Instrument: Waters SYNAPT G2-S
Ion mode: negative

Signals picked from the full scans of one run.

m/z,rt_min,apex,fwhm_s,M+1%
227.9960,3.54,7.0e5,15,-
279.0527,3.54,6.7e5,7,-
394.1323,3.54,6.1e5,9,-
189.1004,3.54,5.3e5,13,-
261.0064,3.58,2.2e6,9,-
213.0218,3.58,1.1e6,6,-
299.1229,3.58,1.1e6,8,-
343.0655,3.58,7.3e5,8,-
176.0015,3.61,3.3e6,8,-
264.0893,3.61,8.6e5,8,-
439.0865,3.61,5.6e5,13,-
151.0397,3.64,7.1e6,12,9
323.0729,3.64,7.6e5,8,-
230.9961,3.68,1.3e8,12,9
484.9797,3.68,2.5e6,10,23
324.0710,3.68,2.1e6,10,20
284.0255,3.68,1.4e6,6,-
350.9447,3.68,9.7e5,19,-
516.9453,3.68,5.4e5,12,-
354.0483,3.71,1.6e6,6,8
274.0916,3.71,8.8e5,10,-
188.0920,3.74,1.6e6,8,-
158.0819,3.74,1.5e6,8,-
426.9754,3.74,8.0e5,23,-
451.0518,3.74,6.1e5,12,-
337.1057,3.78,1.2e6,8,-
308.0793,3.81,5.7e6,11,14
238.0743,3.81,1.3e6,13,-
181.0494,3.81,9.7e5,13,9
246.0429,3.81,7.8e5,9,-
204.0289,3.85,4.5e6,9,12
261.0058,3.85,3.6e6,11,-
160.0399,3.85,2.6e6,11,-
270.0063,3.85,1.2e6,17,-
231.1226,3.89,7.0e5,9,-
247.0269,3.92,1.1e8,12,10
343.1013,3.92,4.2e6,9,-
501.0086,3.92,2.1e6,8,-
167.0705,3.92,2.0e6,13,-
254.9791,3.92,8.5e5,11,-
158.0817,3.96,4.9e6,10,8
423.0577,3.96,3.0e6,13,19
517.0360,3.96,1.4e6,14,-
173.1019,3.99,5.9e6,6,-
443.0036,3.99,1.2e6,15,19
368.9693,3.99,7.2e5,10,-
187.0059,3.99,5.7e5,30,-
172.9907,4.03,1.4e8,23,8
437.0361,4.03,6.8e5,10,-
283.9872,4.06,5.3e5,17,-
217.0160,4.09,1.1e6,15,12
235.0715,4.09,9.7e5,6,-
307.0862,4.09,7.7e5,12,-
261.0061,4.13,6.6e7,13,10
181.0491,4.13,2.8e6,13,-
345.0378,4.13,1.9e6,11,15
228.0862,4.13,1.6e6,9,-
545.0011,4.13,1.4e6,13,-
407.0969,4.13,1.1e6,15,-
456.9837,4.13,8.5e5,13,-
276.0527,4.16,1.8e6,9,-
329.0293,4.20,1.4e6,9,-
380.9546,4.20,6.9e5,13,-
321.0630,4.24,1.8e6,13,15
409.0781,4.27,2.3e7,8,17
425.0529,4.27,1.4e6,15,23
144.0447,4.27,6.6e5,9,-
243.0327,4.31,2.7e7,10,-
254.0118,4.31,6.9e5,11,-
337.1476,4.31,6.6e5,12,-
493.1496,4.31,5.3e5,15,-
245.0125,4.34,3.6e7,10,-
279.1002,4.34,6.3e6,8,-
165.0548,4.34,4.2e6,8,9
275.0212,4.34,3.6e6,12,-
158.0816,4.34,2.3e6,8,-
195.0653,4.34,8.2e5,8,-
299.0685,4.34,6.7e5,6,-
242.0477,4.38,2.3e7,8,-
269.0649,4.38,1.0e7,8,13
246.0456,4.38,3.2e6,8,-
175.0599,4.38,3.0e6,8,-
335.1316,4.38,2.1e6,10,-
151.0398,4.38,1.0e6,10,-
247.0266,4.41,7.8e7,17,10
331.0949,4.41,4.0e7,12,15
167.0704,4.41,6.0e6,12,-
203.0006,4.41,1.1e6,8,-
211.0596,4.41,1.1e6,6,-
182.0470,4.41,8.8e5,10,-
221.0104,4.41,7.0e5,12,-
349.0215,4.44,5.4e6,6,14
293.0137,4.44,2.5e6,10,14
229.0169,4.44,6.0e5,13,-
323.0787,4.48,1.6e6,8,18
495.9960,4.48,8.6e5,19,20
566.0827,4.48,7.3e5,11,31
229.0515,4.48,5.9e5,15,-
308.0755,4.51,1.0e7,9,-
254.9797,4.51,8.7e6,11,8
